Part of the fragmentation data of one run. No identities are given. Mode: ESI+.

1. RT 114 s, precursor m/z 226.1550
ion at 55.0550, 1
ion at 64.0150, 1
ion at 69.0705, 16
ion at 72.0814, 5
ion at 93.0702, 1
ion at 96.0811, 4
ion at 100.0509, 100
ion at 101.0543, 2
ion at 113.1073, 1
ion at 114.0917, 12
ion at 140.0817, 16
ion at 142.0974, 12
ion at 149.0965, 1
ion at 158.0924, 29
ion at 166.0079, 3
ion at 167.0037, 3
ion at 167.0702, 5
ion at 180.1497, 9
ion at 189.1270, 1
ion at 208.1446, 12
ion at 209.1652, 2
ion at 226.1550, 11

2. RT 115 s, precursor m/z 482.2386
ion at 105.0701, 5
ion at 119.0489, 1
ion at 121.0649, 2
ion at 123.0804, 1
ion at 133.0648, 6
ion at 137.0595, 3
ion at 149.0596, 5
ion at 150.0673, 3
ion at 151.0752, 5
ion at 161.0596, 2
ion at 163.0389, 4
ion at 165.0908, 6
ion at 167.0701, 14
ion at 177.0544, 8
ion at 179.0703, 4
ion at 181.0858, 3
ion at 193.0858, 100
ion at 194.0890, 8
ion at 209.0810, 3
ion at 211.0963, 83
ion at 212.0998, 7
ion at 262.1184, 3

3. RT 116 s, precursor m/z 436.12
ion at 283.0598, 43
ion at 284.0632, 46
ion at 285.0655, 90
ion at 286.0684, 16
ion at 297.0659, 9
ion at 311.0811, 17
ion at 313.0700, 32
ion at 314.0736, 37
ion at 315.0759, 100
ion at 316.0786, 20
ion at 323.0901, 12
ion at 324.0941, 8
ion at 325.0970, 30
ion at 337.0694, 11
ion at 338.0732, 10
ion at 339.0762, 41
ion at 351.0768, 18
ion at 353.0919, 11
ion at 363.0760, 14
ion at 369.0873, 9
ion at 381.0867, 22
ion at 399.0975, 19

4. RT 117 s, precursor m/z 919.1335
ion at 283.0586, 23
ion at 354.9896, 72
ion at 366.9893, 83
ion at 384.9999, 80
ion at 397.0002, 100
ion at 403.0106, 72
ion at 409.0000, 31
ion at 415.0125, 31
ion at 427.0103, 32
ion at 432.9983, 23
ion at 451.0104, 43
ion at 608.0386, 28
ion at 621.0481, 62
ion at 622.0532, 52
ion at 636.0335, 36
ion at 637.0414, 21
ion at 649.0413, 67
ion at 650.0475, 57
ion at 661.0413, 31
ion at 678.0422, 26
ion at 679.0513, 45
ion at 680.0561, 23

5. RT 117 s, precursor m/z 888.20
ion at 305.0421, 17
ion at 335.0514, 11
ion at 365.0606, 21
ion at 366.0603, 4
ion at 371.0558, 9
ion at 401.0689, 11
ion at 419.0702, 16
ion at 437.0836, 100
ion at 438.0868, 42
ion at 455.0941, 61
ion at 456.0957, 25
ion at 629.0901, 10
ion at 630.0941, 4
ion at 647.0922, 10
ion at 649.0952, 26
ion at 661.0900, 4
ion at 679.1028, 37
ion at 691.0997, 5
ion at 709.1055, 14
ion at 733.1067, 10
ion at 751.1200, 4
ion at 763.1182, 8

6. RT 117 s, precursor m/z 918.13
ion at 354.9893, 40
ion at 366.9891, 37
ion at 385.0005, 36
ion at 397.0002, 50
ion at 403.0110, 41
ion at 409.0004, 31
ion at 415.0117, 23
ion at 426.0024, 20
ion at 427.0107, 21
ion at 451.0099, 20
ion at 594.0211, 14
ion at 607.0321, 37
ion at 608.0381, 45
ion at 621.0468, 58
ion at 622.0532, 47
ion at 636.0350, 47
ion at 649.0416, 100
ion at 650.0477, 56
ion at 661.0424, 26
ion at 678.0450, 33
ion at 679.0501, 49
ion at 680.0603, 15

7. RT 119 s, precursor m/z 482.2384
ion at 63.8896, 5
ion at 105.0701, 5
ion at 114.0915, 4
ion at 119.0494, 2
ion at 133.0648, 7
ion at 137.0600, 3
ion at 149.0595, 5
ion at 150.0674, 4
ion at 151.0753, 6
ion at 161.0593, 2
ion at 163.0388, 3
ion at 165.0909, 7
ion at 167.0702, 14
ion at 177.0542, 8
ion at 179.0702, 4
ion at 181.0857, 3
ion at 193.0859, 100
ion at 194.0889, 7
ion at 209.0813, 4
ion at 211.0964, 87
ion at 212.0997, 8
ion at 262.1176, 3

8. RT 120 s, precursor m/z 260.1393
ion at 69.0705, 36
ion at 148.0868, 25
ion at 174.0659, 2
ion at 192.0767, 100
ion at 192.9620, 2
ion at 193.0802, 7

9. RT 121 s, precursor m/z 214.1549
ion at 55.9350, 2
ion at 58.0658, 12
ion at 60.0563, 6
ion at 61.0403, 3
ion at 69.0340, 7
ion at 69.0704, 65
ion at 70.0739, 3
ion at 84.0812, 6
ion at 88.0762, 6
ion at 95.0860, 3
ion at 100.0872, 99
ion at 101.0906, 4
ion at 102.0553, 31
ion at 114.0914, 7
ion at 128.0819, 20
ion at 128.1184, 6
ion at 145.0608, 13
ion at 146.0923, 21
ion at 168.1495, 100
ion at 169.1532, 6
ion at 196.1446, 4
ion at 214.1547, 10

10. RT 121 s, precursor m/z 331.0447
ion at 253.0130, 2
ion at 271.0233, 14
ion at 272.0276, 1
ion at 299.0185, 100
ion at 300.0227, 12
ion at 300.9976, 2
ion at 316.0213, 48
ion at 317.0246, 5
ion at 331.0446, 56

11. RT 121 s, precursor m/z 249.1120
ion at 128.0621, 6
ion at 129.0700, 19
ion at 131.0855, 32
ion at 143.0855, 8
ion at 144.0570, 7
ion at 145.0649, 8
ion at 157.0648, 15
ion at 159.0804, 82
ion at 160.0835, 6
ion at 161.0960, 26
ion at 170.0722, 8
ion at 171.0803, 18
ion at 173.0596, 7
ion at 187.0752, 55
ion at 188.0793, 8
ion at 189.0909, 28
ion at 199.0753, 11
ion at 204.0780, 34
ion at 216.0781, 13
ion at 221.1167, 6
ion at 231.1014, 22
ion at 249.1120, 100

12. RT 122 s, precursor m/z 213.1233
ion at 69.0341, 15
ion at 69.0705, 73
ion at 70.0737, 3
ion at 74.0607, 1
ion at 88.0762, 3
ion at 100.0873, 8
ion at 102.0553, 100
ion at 103.0585, 3
ion at 128.0818, 2
ion at 145.0607, 52
ion at 146.0645, 2
ion at 146.0922, 2
ion at 168.1494, 9

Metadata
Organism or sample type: Euphorbiaceae
MS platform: Q-Exactive Plus
Study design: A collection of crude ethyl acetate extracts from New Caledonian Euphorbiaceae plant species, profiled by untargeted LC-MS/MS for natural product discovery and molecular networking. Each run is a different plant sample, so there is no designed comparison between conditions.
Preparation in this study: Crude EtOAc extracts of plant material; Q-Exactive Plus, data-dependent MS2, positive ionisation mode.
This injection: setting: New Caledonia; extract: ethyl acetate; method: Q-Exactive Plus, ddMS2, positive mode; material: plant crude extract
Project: New Caledonian Euphorbiaceae part1
MassIVE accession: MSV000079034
